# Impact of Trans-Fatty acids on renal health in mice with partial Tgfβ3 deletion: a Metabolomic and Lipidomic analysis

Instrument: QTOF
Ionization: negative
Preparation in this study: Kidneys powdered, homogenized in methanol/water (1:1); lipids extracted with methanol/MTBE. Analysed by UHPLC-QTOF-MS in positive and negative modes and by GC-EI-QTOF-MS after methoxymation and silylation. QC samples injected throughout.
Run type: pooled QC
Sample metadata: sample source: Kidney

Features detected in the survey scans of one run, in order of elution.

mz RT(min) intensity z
624.964 33.58 1.4e3 -
574.966 33.58 1.2e3 -
236.863 33.58 1.1e3 -
169.823 33.58 1.1e3 -
283.855 33.58 1.0e3 -
219.847 33.58 1.0e3 -
218.890 33.60 3.6e3 -
293.901 33.60 3.0e3 -
781.954 33.60 2.9e3 -
367.919 33.60 2.7e3 -
397.227 33.60 2.7e3 -
166.866 33.60 2.6e3 -
187.862 33.60 2.4e3 -
269.131 33.60 1.9e3 -
139.007 33.60 1.8e3 -
366.920 33.60 1.8e3 -
437.945 33.60 1.4e3 -
441.941 33.60 1.4e3 -
263.887 33.60 1.3e3 -
142.877 33.60 1.3e3 -
209.833 33.60 1.2e3 -
388.994 33.60 1.0e3 -
752.962 33.60 9.9e2 -
700.963 33.62 3.6e3 -
218.986 33.62 3.6e3 -
170.871 33.62 3.3e3 -
183.923 33.62 3.0e3 -
122.894 33.62 2.8e3 -
904.966 33.62 1.5e3 -
954.962 33.62 1.4e3 -
473.283 33.62 1.2e3 -
347.956 33.62 9.4e2 -
750.959 33.63 3.0e3 -
268.983 33.63 2.2e3 -
337.206 33.63 2.1e3 -
227.913 33.63 1.7e3 -
371.957 33.63 1.5e3 -
137.900 33.63 1.5e3 -
226.923 33.63 1.3e3 -
215.867 33.63 1.3e3 -
150.962 33.63 1.2e3 -
400.973 33.63 1.2e3 -
420.845 33.63 1.0e3 -
184.878 33.63 1.0e3 -
426.968 33.65 3.5e3 -
318.980 33.65 1.6e3 -
377.949 33.65 1.4e3 -
449.972 33.65 1.3e3 -
451.970 33.65 1.2e3 -
185.881 33.65 9.7e2 -
267.148 33.65 9.6e2 -
331.954 33.65 9.6e2 -
99.945 33.67 1.4e3 -
381.232 33.67 1.3e3 -
263.867 33.67 1.2e3 -
189.932 33.68 1.4e3 -
532.023 33.68 1.0e3 -
720.957 33.68 1.0e3 -
332.175 33.70 1.5e3 -
225.026 33.70 1.1e3 -
406.861 33.70 9.0e2 -
148.901 33.72 1.4e3 -
321.211 33.72 9.7e2 -
310.987 33.73 1.2e3 -
162.933 33.75 9.1e2 -
221.967 33.77 1.9e3 -
178.957 33.77 1.4e3 -
208.915 33.77 1.1e3 -
283.009 33.77 1.1e3 -
134.968 33.77 1.1e3 -
172.966 33.77 9.9e2 -
248.964 33.78 1.2e3 -
147.940 33.78 1.1e3 -
266.968 33.78 9.0e2 -
311.963 33.80 1.5e3 -
158.939 33.80 1.2e3 -
224.908 33.80 9.8e2 -
170.971 33.80 9.4e2 -
123.004 33.82 3.1e3 -
105.014 33.82 1.9e3 -
173.871 33.83 3.2e3 -
310.966 33.83 2.1e3 -
118.943 33.83 1.4e3 -
66.995 33.83 1.2e3 -
132.941 33.83 1.1e3 -
221.025 33.83 1.1e3 -
326.855 33.83 9.1e2 -
90.998 33.85 2.5e3 -
366.907 33.85 1.2e3 -
238.953 33.85 1.2e3 -
86.954 33.85 1.1e3 -
288.975 33.85 9.8e2 -
455.801 33.85 9.8e2 -
268.897 33.85 9.7e2 -
253.922 33.87 1.7e3 -
179.911 33.87 1.2e3 -
264.907 33.87 9.0e2 -
174.878 33.88 2.7e3 -
262.859 33.88 2.7e3 -
137.987 33.88 1.2e3 -
162.951 33.88 1.1e3 -
233.949 33.88 1.0e3 -
188.950 33.88 9.0e2 -
160.990 33.90 3.0e3 -
148.964 33.90 9.0e2 -
218.869 33.92 3.4e3 -
292.891 33.92 1.1e3 -
146.883 33.92 9.1e2 -
74.954 33.92 9.1e2 -
152.995 33.93 1.7e3 -
181.977 33.93 1.6e3 -
258.935 33.93 1.5e3 -
97.005 33.93 1.1e3 -
195.026 33.93 1.1e3 -
126.980 33.95 1.3e3 -
225.002 33.95 1.3e3 -
262.911 33.95 1.2e3 -
143.898 33.95 1.2e3 -
336.877 33.97 1.2e3 -
237.953 33.97 1.1e3 -
253.999 33.97 1.0e3 -
238.950 33.97 1.0e3 -
235.926 33.98 2.1e3 -
130.889 33.98 2.0e3 -
237.978 33.98 1.3e3 -
426.891 33.98 1.1e3 -
291.885 34.02 1.1e3 -
144.943 34.02 1.1e3 -
307.968 34.02 1.0e3 -
140.900 34.02 9.0e2 -
297.905 34.03 1.2e3 -
204.958 34.03 9.3e2 -
250.986 34.03 9.1e2 -
281.969 34.07 2.9e3 -
228.000 34.07 1.7e3 -
150.914 34.08 1.1e3 -
117.934 34.08 1.1e3 -
152.995 34.10 1.8e3 -
291.881 34.12 1.3e3 -
384.954 34.12 1.1e3 -
183.008 34.17 2.3e3 -
310.986 34.18 1.4e3 -
310.965 34.20 2.3e3 -
330.953 34.20 1.5e3 -
182.916 34.22 1.2e3 -
256.952 34.23 1.0e3 -
257.009 34.27 1.6e3 -
221.973 34.28 1.5e3 -
340.985 34.30 1.3e3 -
176.950 34.32 1.4e3 -
356.988 34.32 1.1e3 -
327.971 34.33 1.4e3 -
146.955 34.35 2.9e3 -
177.975 34.35 1.2e3 -
304.031 34.37 1.2e3 -
289.905 34.37 9.5e2 -
307.969 34.38 9.4e2 -
888.935 34.43 3.6e3 1
236.913 34.45 9.1e2 -
297.900 34.47 1.1e3 -
151.890 34.50 1.8e3 -
594.963 34.53 2.9e3 1
146.955 34.58 2.6e3 -
235.925 34.60 1.9e3 -
241.071 34.60 1.3e3 -
184.003 34.62 2.0e3 -
420.846 34.65 1.2e3 -
384.953 34.68 9.8e2 -
248.582 34.70 1.4e3 -
386.984 34.72 1.3e3 -
432.001 34.72 1.2e3 -
239.018 34.72 9.0e2 -
99.945 34.75 1.0e3 -
297.906 34.77 9.4e2 -
300.938 34.80 9.4e2 -
249.081 34.87 9.6e2 -
310.986 34.88 1.3e3 -
221.969 34.92 1.6e3 -
212.022 34.95 9.7e2 -
256.935 34.98 1.7e3 1
369.012 34.98 1.1e3 -
305.028 34.98 9.2e2 -
100.953 35.02 1.2e3 -
235.925 35.03 2.0e3 -
255.943 35.03 1.4e3 -
218.885 35.03 1.2e3 -
368.006 35.03 9.0e2 -
146.955 35.07 2.3e3 -
253.920 35.07 1.1e3 -
213.018 35.07 9.6e2 -
259.022 35.08 8.9e2 -
145.947 35.10 2.0e3 -
248.965 35.10 9.8e2 -
297.902 35.12 1.1e3 -
182.915 35.12 9.2e2 -
102.933 35.17 9.9e2 -
152.994 35.20 1.3e3 -
371.957 35.22 9.1e2 -
242.985 35.22 9.0e2 -
371.004 35.23 9.1e2 -
